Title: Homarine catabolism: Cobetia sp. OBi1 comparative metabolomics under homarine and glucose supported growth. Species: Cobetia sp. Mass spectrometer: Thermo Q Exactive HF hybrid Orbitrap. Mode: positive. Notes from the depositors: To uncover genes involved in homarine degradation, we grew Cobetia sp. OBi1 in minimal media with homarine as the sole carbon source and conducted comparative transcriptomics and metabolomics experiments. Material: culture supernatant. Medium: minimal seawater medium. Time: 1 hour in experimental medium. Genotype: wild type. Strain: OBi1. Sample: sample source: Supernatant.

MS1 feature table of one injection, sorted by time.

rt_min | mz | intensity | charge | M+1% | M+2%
5.33 | 133.064 | 3.8e4 | - | - | -
5.33 | 358.130 | 3.7e4 | - | - | -
5.35 | 139.051 | 1.1e5 | - | - | -
5.35 | 138.103 | 3.1e4 | - | - | -
5.36 | 136.051 | 3.2e4 | - | - | -
5.38 | 86.097 | 7.0e4 | - | - | -
5.38 | 143.155 | 4.1e4 | - | - | -
5.38 | 213.094 | 3.9e4 | - | - | -
5.38 | 202.964 | 3.0e4 | - | - | -
5.39 | 165.991 | 1.3e5 | - | - | -
5.39 | 145.069 | 8.1e4 | - | - | -
5.39 | 196.013 | 6.0e4 | - | - | -
5.39 | 279.160 | 4.3e4 | - | - | -
5.39 | 79.042 | 4.0e4 | - | - | -
5.41 | 273.254 | 4.4e4 | - | - | -
5.42 | 279.124 | 6.3e4 | - | - | -
5.42 | 166.073 | 3.8e4 | - | - | -
5.44 | 375.157 | 4.3e4 | - | - | -
5.44 | 245.096 | 4.1e4 | - | - | -
5.44 | 82.066 | 3.4e4 | - | - | -
5.44 | 153.077 | 2.9e4 | - | - | -
5.45 | 169.002 | 1.3e5 | - | - | -
5.45 | 188.128 | 7.0e4 | - | - | -
5.45 | 212.024 | 3.7e4 | - | - | -
5.47 | 167.987 | 7.0e4 | - | - | -
5.47 | 181.997 | 6.3e4 | - | - | -
5.47 | 141.139 | 5.7e4 | - | - | -
5.47 | 342.108 | 4.9e4 | - | - | -
5.47 | 178.058 | 3.9e4 | - | - | -
5.48 | 376.141 | 8.6e4 | - | - | -
5.48 | 146.118 | 8.6e4 | - | - | -
5.48 | 227.414 | 7.0e4 | - | - | -
5.48 | 268.155 | 6.7e4 | - | - | -
5.48 | 140.144 | 6.2e4 | - | - | -
5.48 | 141.508 | 5.7e4 | - | - | -
5.48 | 79.042 | 3.1e4 | - | - | -
5.50 | 123.922 | 3.0e4 | - | - | -
5.51 | 157.170 | 4.4e4 | - | - | -
5.51 | 521.359 | 3.5e4 | - | - | -
5.51 | 123.991 | 3.3e4 | - | - | -
5.53 | 240.104 | 5.0e4 | - | - | -
5.53 | 123.081 | 4.7e4 | - | - | -
5.53 | 163.098 | 3.4e4 | - | - | -
5.54 | 323.057 | 5.7e4 | - | - | -
5.56 | 158.986 | 9.0e4 | - | - | -
5.56 | 200.969 | 7.7e4 | - | - | -
5.56 | 170.998 | 6.6e4 | - | - | -
5.56 | 166.966 | 6.3e4 | - | - | -
5.56 | 215.088 | 5.1e4 | - | - | -
5.56 | 246.243 | 4.1e4 | - | - | -
5.56 | 79.042 | 4.0e4 | - | - | -
5.56 | 65.027 | 3.3e4 | - | - | -
5.57 | 96.077 | 7.7e4 | - | - | -
5.57 | 285.201 | 5.5e4 | - | - | -
5.57 | 312.230 | 5.0e4 | - | - | -
5.57 | 212.024 | 4.6e4 | - | - | -
5.57 | 73.040 | 4.4e4 | - | - | -
5.59 | 288.290 | 5.6e4 | - | - | -
5.59 | 123.056 | 3.6e4 | - | - | -
5.60 | 369.135 | 1.2e5 | - | - | -
5.60 | 281.141 | 6.2e4 | - | - | -
5.60 | 107.061 | 5.1e4 | - | - | -
5.60 | 138.103 | 4.9e4 | - | - | -
5.60 | 224.100 | 4.4e4 | - | - | -
5.62 | 358.202 | 1.1e5 | - | - | -
5.62 | 163.076 | 7.4e4 | - | - | -
5.62 | 171.092 | 6.7e4 | - | - | -
5.62 | 141.197 | 5.8e4 | - | - | -
5.62 | 148.113 | 5.3e4 | - | - | -
5.62 | 66.035 | 5.0e4 | - | - | -
5.63 | 120.056 | 3.5e4 | - | - | -
5.65 | 143.081 | 1.4e5 | - | - | -
5.65 | 164.971 | 1.3e5 | - | - | -
5.65 | 183.010 | 1.0e5 | - | - | -
5.65 | 222.113 | 8.3e4 | - | - | -
5.65 | 227.416 | 6.9e4 | - | - | -
5.65 | 194.006 | 5.2e4 | - | - | -
5.65 | 91.042 | 4.7e4 | - | - | -
5.65 | 336.053 | 4.6e4 | - | - | -
5.66 | 98.097 | 1.4e5 | - | - | -
5.66 | 140.641 | 1.2e5 | - | - | -
5.66 | 141.509 | 1.1e5 | - | - | -
5.66 | 339.182 | 8.4e4 | - | - | -
5.66 | 211.011 | 7.7e4 | - | - | -
5.66 | 388.212 | 6.8e4 | - | - | -
5.66 | 420.332 | 6.7e4 | - | - | -
5.66 | 183.018 | 6.0e4 | - | - | -
5.66 | 157.170 | 4.4e4 | - | - | -
5.66 | 342.108 | 3.9e4 | - | - | -
5.66 | 521.359 | 3.7e4 | - | - | -
5.68 | 415.212 | 6.8e4 | - | - | -
5.68 | 136.022 | 6.6e4 | - | - | -
5.68 | 226.180 | 5.6e4 | - | - | -
5.68 | 141.139 | 4.7e4 | - | - | -
5.68 | 131.082 | 4.0e4 | - | - | -
5.69 | 80.050 | 9.1e4 | - | - | -
5.69 | 78.035 | 8.2e4 | - | - | -
5.69 | 405.054 | 6.9e4 | - | - | -
5.69 | 460.270 | 6.0e4 | - | - | -
5.69 | 79.042 | 4.3e4 | - | - | -
5.69 | 115.965 | 3.8e4 | - | - | -
5.69 | 170.118 | 3.6e4 | - | - | -
5.71 | 144.085 | 1.4e5 | - | - | -
5.71 | 93.041 | 1.2e5 | - | - | -
5.71 | 680.481 | 4.4e4 | - | - | -
5.71 | 475.298 | 3.3e4 | - | - | -
5.71 | 103.087 | 2.9e4 | - | - | -
5.72 | 214.984 | 1.2e5 | - | - | -
5.72 | 210.029 | 8.4e4 | - | - | -
5.72 | 179.990 | 5.1e4 | - | - | -
5.72 | 172.153 | 3.9e4 | - | - | -
5.72 | 144.087 | 3.8e4 | - | - | -
5.74 | 159.150 | 4.9e4 | - | - | -
5.74 | 150.103 | 4.5e4 | - | - | -
5.74 | 65.027 | 4.3e4 | - | - | -
5.74 | 167.155 | 3.7e4 | - | - | -
5.75 | 340.268 | 5.5e4 | - | - | -
5.75 | 145.098 | 4.2e4 | - | - | -
5.77 | 148.087 | 4.4e4 | - | - | -
5.77 | 231.077 | 2.9e4 | - | - | -
5.79 | 137.071 | 3.8e4 | - | - | -
5.79 | 95.086 | 3.2e4 | - | - | -
5.79 | 126.078 | 2.6e4 | - | - | -
5.80 | 208.170 | 3.2e4 | - | - | -
5.82 | 181.997 | 5.2e4 | - | - | -
5.82 | 137.108 | 3.1e4 | - | - | -
5.82 | 294.207 | 2.3e4 | - | - | -
5.82 | 251.985 | 2.1e4 | - | - | -
5.83 | 195.028 | 9.3e4 | - | - | -
5.83 | 387.940 | 3.2e4 | - | - | -
5.83 | 243.207 | 2.3e4 | - | - | -
5.85 | 383.114 | 5.2e4 | - | - | -
5.85 | 212.212 | 2.9e4 | - | - | -
5.85 | 150.113 | 2.4e4 | - | - | -
5.85 | 101.080 | 2.3e4 | - | - | -
5.85 | 236.074 | 2.1e4 | - | - | -
5.85 | 283.070 | 2.0e4 | - | - | -
5.86 | 371.093 | 3.2e4 | - | - | -
5.86 | 143.981 | 2.7e4 | - | - | -
5.86 | 125.973 | 2.5e4 | - | - | -
5.86 | 170.027 | 2.3e4 | - | - | -
5.88 | 398.375 | 4.1e4 | - | - | -
5.88 | 129.103 | 2.3e4 | - | - | -
5.88 | 240.233 | 1.8e4 | - | - | -
5.89 | 318.301 | 2.5e4 | - | - | -
5.89 | 150.128 | 2.2e4 | - | - | -
5.91 | 102.067 | 5.1e4 | - | - | -
5.91 | 358.130 | 3.4e4 | - | - | -
5.91 | 343.155 | 2.8e4 | - | - | -
5.91 | 204.124 | 2.0e4 | - | - | -
5.91 | 227.412 | 2.0e4 | - | - | -
5.91 | 183.993 | 1.9e4 | - | - | -
5.91 | 146.093 | 1.8e4 | - | - | -
5.92 | 105.045 | 8.1e4 | - | - | -
5.92 | 101.108 | 4.5e4 | - | - | -
5.92 | 449.338 | 3.7e4 | - | - | -
5.92 | 193.134 | 3.1e4 | - | - | -
5.92 | 431.385 | 2.3e4 | - | - | -
5.92 | 288.254 | 1.8e4 | - | - | -
5.92 | 153.103 | 1.8e4 | - | - | -
5.94 | 114.111 | 5.1e4 | - | - | -
5.94 | 114.067 | 4.0e4 | - | - | -
5.94 | 246.243 | 3.2e4 | - | - | -
5.94 | 323.057 | 3.0e4 | - | - | -
5.94 | 397.167 | 2.9e4 | - | - | -
5.94 | 154.087 | 2.6e4 | - | - | -
5.94 | 313.997 | 2.5e4 | - | - | -
5.94 | 155.155 | 2.4e4 | - | - | -
5.94 | 241.004 | 2.3e4 | - | - | -
5.94 | 165.103 | 2.1e4 | - | - | -
5.94 | 126.092 | 2.0e4 | - | - | -
5.94 | 159.077 | 1.8e4 | - | - | -
5.94 | 182.018 | 1.8e4 | - | - | -
5.95 | 708.512 | 4.7e4 | - | - | -
5.95 | 151.098 | 4.0e4 | - | - | -
5.95 | 114.055 | 3.6e4 | - | - | -
5.95 | 247.167 | 3.1e4 | - | - | -
5.95 | 313.176 | 2.9e4 | - | - | -
5.95 | 188.948 | 2.5e4 | - | - | -
5.95 | 175.098 | 2.4e4 | - | - | -
5.95 | 136.051 | 2.2e4 | - | - | -
5.95 | 82.066 | 1.9e4 | - | - | -
5.97 | 80.050 | 9.0e4 | - | - | -
5.97 | 134.072 | 2.9e4 | - | - | -
5.97 | 326.175 | 2.4e4 | - | - | -
5.97 | 384.359 | 2.4e4 | - | - | -
5.97 | 210.197 | 2.2e4 | - | - | -
5.99 | 358.234 | 2.5e4 | - | - | -
5.99 | 297.022 | 2.3e4 | - | - | -
5.99 | 464.374 | 2.2e4 | - | - | -
5.99 | 681.485 | 2.2e4 | - | - | -
5.99 | 159.031 | 1.9e4 | - | - | -
5.99 | 139.991 | 1.9e4 | - | - | -
6.00 | 115.095 | 2.2e4 | - | - | -
6.02 | 257.153 | 3.8e4 | - | - | -
6.02 | 220.170 | 2.5e4 | - | - | -
6.02 | 162.103 | 2.3e4 | - | - | -
6.03 | 330.264 | 2.1e4 | - | - | -
6.03 | 68.050 | 2.0e4 | - | - | -
6.03 | 240.233 | 2.0e4 | - | - | -
6.05 | 198.018 | 1.9e4 | - | - | -
6.05 | 365.317 | 1.8e4 | - | - | -
6.05 | 202.927 | 1.7e4 | - | - | -
6.06 | 217.118 | 2.2e4 | - | - | -
6.06 | 166.999 | 2.1e4 | - | - | -
6.06 | 113.046 | 2.1e4 | - | - | -
6.06 | 244.118 | 2.0e4 | - | - | -
6.06 | 151.976 | 1.9e4 | - | - | -
6.06 | 136.062 | 1.9e4 | - | - | -
6.08 | 291.113 | 3.8e4 | - | - | -
6.08 | 344.300 | 2.3e4 | - | - | -
6.08 | 184.002 | 2.3e4 | - | - | -
6.09 | 198.009 | 2.3e4 | - | - | -
6.09 | 84.081 | 2.1e4 | - | - | -
6.09 | 164.082 | 1.8e4 | - | - | -
6.11 | 117.103 | 2.5e4 | - | - | -
6.11 | 191.054 | 1.7e4 | - | - | -
6.12 | 133.064 | 3.0e4 | - | - | -
6.12 | 126.078 | 2.8e4 | - | - | -
6.12 | 229.200 | 2.8e4 | - | - | -
6.12 | 273.127 | 2.6e4 | - | - | -
6.12 | 310.311 | 2.0e4 | - | - | -
6.12 | 278.212 | 1.8e4 | - | - | -
6.14 | 484.179 | 4.6e4 | - | - | -
6.14 | 218.970 | 4.1e4 | - | - | -
6.14 | 256.166 | 2.5e4 | - | - | -
6.14 | 174.113 | 2.2e4 | - | - | -
6.15 | 84.045 | 2.2e4 | - | - | -
6.15 | 211.170 | 2.1e4 | - | - | -
6.15 | 143.040 | 1.8e4 | - | - | -
6.15 | 154.087 | 1.7e4 | - | - | -
6.17 | 282.031 | 2.2e4 | - | - | -
6.17 | 202.144 | 2.1e4 | - | - | -
6.18 | 136.087 | 4.2e4 | - | - | -
6.18 | 93.035 | 2.1e4 | - | - | -
6.18 | 178.108 | 2.1e4 | - | - | -
6.18 | 262.144 | 1.9e4 | - | - | -
6.18 | 196.081 | 1.7e4 | - | - | -
6.20 | 188.092 | 1.4e5 | - | - | -
6.20 | 295.026 | 5.2e4 | - | - | -
6.20 | 125.091 | 4.8e4 | - | - | -
6.20 | 117.066 | 2.7e4 | - | - | -
6.20 | 128.107 | 2.5e4 | - | - | -
6.20 | 384.359 | 2.3e4 | - | - | -
6.20 | 218.154 | 2.0e4 | - | - | -
6.22 | 137.046 | 6.6e4 | - | - | -
6.22 | 132.066 | 4.5e4 | - | - | -
6.22 | 215.089 | 2.7e4 | - | - | -
6.22 | 314.147 | 2.4e4 | - | - | -
6.22 | 167.107 | 2.1e4 | - | - | -
6.22 | 199.054 | 2.1e4 | - | - | -
6.22 | 109.102 | 2.0e4 | - | - | -
6.22 | 70.041 | 1.8e4 | - | - | -
6.23 | 227.414 | 2.3e4 | - | - | -
6.23 | 179.064 | 2.1e4 | - | - | -
6.23 | 366.373 | 2.1e4 | - | - | -
6.23 | 143.083 | 1.9e4 | - | - | -
6.23 | 89.060 | 1.8e4 | - | - | -
6.25 | 359.205 | 1.9e4 | - | - | -
6.25 | 170.082 | 1.8e4 | - | - | -
6.26 | 167.082 | 2.0e4 | - | - | -
6.26 | 155.118 | 1.9e4 | - | - | -
6.28 | 340.349 | 2.0e4 | - | - | -
6.28 | 219.048 | 1.8e4 | - | - | -
6.28 | 210.197 | 1.8e4 | - | - | -
6.29 | 153.077 | 3.1e4 | - | - | -
6.29 | 217.108 | 2.9e4 | - | - | -
6.29 | 202.964 | 2.6e4 | - | - | -
6.29 | 428.276 | 2.3e4 | - | - | -
6.29 | 226.211 | 2.0e4 | - | - | -
6.31 | 140.011 | 2.0e4 | - | - | -
6.32 | 101.080 | 2.5e4 | - | - | -
6.32 | 166.999 | 2.3e4 | - | - | -
6.32 | 220.170 | 1.9e4 | - | - | -
6.34 | 133.064 | 2.6e4 | - | - | -
6.34 | 330.264 | 2.5e4 | - | - | -
6.34 | 159.031 | 2.1e4 | - | - | -
6.34 | 148.040 | 2.0e4 | - | - | -
6.34 | 103.051 | 1.9e4 | - | - | -
6.34 | 150.113 | 1.8e4 | - | - | -
6.34 | 155.155 | 1.7e4 | - | - | -
6.35 | 134.118 | 7.8e4 | - | - | -
6.35 | 98.061 | 3.3e4 | - | - | -
6.35 | 371.093 | 2.3e4 | - | - | -
6.35 | 349.048 | 1.7e4 | - | - | -
6.37 | 142.087 | 5.6e4 | - | - | -
6.37 | 199.049 | 2.8e4 | - | - | -
6.37 | 180.102 | 2.6e4 | - | - | -
6.37 | 344.299 | 2.3e4 | - | - | -
6.37 | 431.385 | 2.2e4 | - | - | -
6.37 | 407.050 | 2.0e4 | - | - | -
6.38 | 129.066 | 4.6e4 | - | - | -
6.38 | 126.103 | 3.1e4 | - | - | -
6.38 | 189.114 | 3.1e4 | - | - | -
6.38 | 393.085 | 2.8e4 | - | - | -
6.38 | 154.087 | 2.7e4 | - | - | -
6.38 | 184.170 | 2.4e4 | - | - | -
6.38 | 384.403 | 2.3e4 | - | - | -
6.38 | 129.103 | 1.8e4 | - | - | -
6.42 | 135.056 | 3.0e4 | - | - | -
6.42 | 177.114 | 3.0e4 | - | - | -
6.43 | 191.139 | 6.6e4 | - | - | -
6.43 | 163.050 | 2.1e4 | - | - | -
6.43 | 182.118 | 1.8e4 | - | - | -
6.45 | 294.207 | 2.8e4 | - | - | -
6.45 | 198.017 | 2.3e4 | - | - | -
6.45 | 226.108 | 1.8e4 | - | - | -
6.45 | 398.995 | 1.7e4 | - | - | -
6.46 | 133.106 | 1.9e4 | - | - | -
6.48 | 111.045 | 8.0e4 | - | - | -
6.48 | 249.103 | 4.9e4 | - | - | -
6.48 | 126.092 | 2.6e4 | - | - | -
6.48 | 204.124 | 2.2e4 | - | - | -
6.48 | 90.056 | 2.2e4 | - | - | -
6.48 | 158.093 | 2.1e4 | - | - | -
6.48 | 165.095 | 2.1e4 | - | - | -
6.48 | 179.064 | 1.9e4 | - | - | -
6.48 | 420.215 | 1.7e4 | - | - | -
6.49 | 126.055 | 5.1e4 | - | - | -
6.49 | 185.165 | 2.9e4 | - | - | -
6.49 | 168.066 | 2.8e4 | - | - | -
6.49 | 129.077 | 2.5e4 | - | - | -
6.49 | 297.022 | 2.3e4 | - | - | -
6.49 | 282.031 | 2.1e4 | - | - | -
6.49 | 318.301 | 1.9e4 | - | - | -
6.51 | 109.040 | 4.9e4 | - | - | -
6.51 | 112.040 | 2.6e4 | - | - | -
6.51 | 397.167 | 1.9e4 | - | - | -
6.51 | 464.375 | 1.9e4 | - | - | -
6.51 | 85.040 | 1.8e4 | - | - | -
6.51 | 120.056 | 1.8e4 | - | - | -
6.52 | 355.935 | 3.6e4 | - | - | -
6.52 | 126.078 | 3.3e4 | - | - | -
6.52 | 196.028 | 3.1e4 | - | - | -
6.52 | 323.057 | 2.8e4 | - | - | -
6.52 | 384.403 | 2.3e4 | - | - | -
6.52 | 136.076 | 2.2e4 | - | - | -
6.52 | 140.986 | 2.2e4 | - | - | -
6.52 | 340.349 | 2.0e4 | - | - | -
6.54 | 158.097 | 4.4e4 | - | - | -
6.54 | 163.116 | 2.7e4 | - | - | -
6.54 | 400.036 | 2.4e4 | - | - | -
6.54 | 213.160 | 2.2e4 | - | - | -
6.54 | 164.107 | 2.1e4 | - | - | -
6.54 | 173.129 | 2.0e4 | - | - | -
6.54 | 198.113 | 2.0e4 | - | - | -
6.54 | 479.201 | 1.8e4 | - | - | -
6.54 | 160.023 | 1.7e4 | - | - | -
6.55 | 213.124 | 2.7e4 | - | - | -
6.55 | 84.045 | 2.3e4 | - | - | -
6.57 | 60.058 | 6.7e4 | - | - | -
6.57 | 82.066 | 2.7e4 | - | - | -
6.57 | 115.095 | 2.2e4 | - | - | -
6.58 | 124.076 | 2.8e4 | - | - | -
6.58 | 113.046 | 1.9e4 | - | - | -
6.58 | 123.085 | 1.8e4 | - | - | -
6.60 | 316.285 | 2.3e4 | - | - | -
6.60 | 202.144 | 2.2e4 | - | - | -
6.60 | 431.385 | 2.1e4 | - | - | -
6.60 | 187.087 | 1.8e4 | - | - | -
6.60 | 282.031 | 1.8e4 | - | - | -
6.62 | 398.041 | 4.5e4 | - | - | -
6.62 | 138.092 | 2.9e4 | - | - | -
6.62 | 176.092 | 2.3e4 | - | - | -
6.62 | 156.139 | 2.1e4 | - | - | -
6.62 | 241.004 | 2.0e4 | - | - | -
6.62 | 208.935 | 1.8e4 | - | - | -
6.63 | 141.066 | 5.5e4 | - | - | -
6.63 | 256.166 | 2.6e4 | - | - | -
6.63 | 133.134 | 2.1e4 | - | - | -
6.63 | 198.149 | 2.1e4 | - | - | -
6.65 | 105.045 | 7.1e4 | - | - | -
6.65 | 133.064 | 3.7e4 | - | - | -
6.65 | 147.056 | 3.6e4 | - | - | -
6.65 | 318.301 | 2.8e4 | - | - | -
6.65 | 317.008 | 2.1e4 | - | - | -
6.65 | 139.098 | 1.8e4 | - | - | -
6.66 | 144.102 | 1.0e5 | - | - | -
6.66 | 140.071 | 3.1e4 | - | - | -
6.66 | 210.017 | 2.0e4 | - | - | -
6.68 | 109.102 | 2.6e4 | - | - | -
6.68 | 186.197 | 2.4e4 | - | - | -
6.68 | 355.369 | 2.0e4 | - | - | -
6.68 | 132.066 | 2.0e4 | - | - | -
6.68 | 182.118 | 1.9e4 | - | - | -
6.69 | 195.123 | 3.0e4 | - | - | -
6.69 | 84.081 | 2.0e4 | - | - | -
6.71 | 115.051 | 4.2e4 | - | - | -
6.71 | 275.278 | 2.6e4 | - | - | -
6.71 | 219.048 | 2.0e4 | - | - | -
6.71 | 175.098 | 1.9e4 | - | - | -
6.72 | 220.170 | 3.0e4 | - | - | -
6.72 | 67.030 | 1.8e4 | - | - | -
6.72 | 68.050 | 1.8e4 | - | - | -
6.74 | 216.096 | 2.9e4 | - | - | -
6.74 | 145.080 | 2.1e4 | - | - | -
6.74 | 188.948 | 1.9e4 | - | - | -
6.74 | 143.981 | 1.8e4 | - | - | -
6.75 | 202.108 | 3.1e4 | - | - | -
6.75 | 150.113 | 2.3e4 | - | - | -
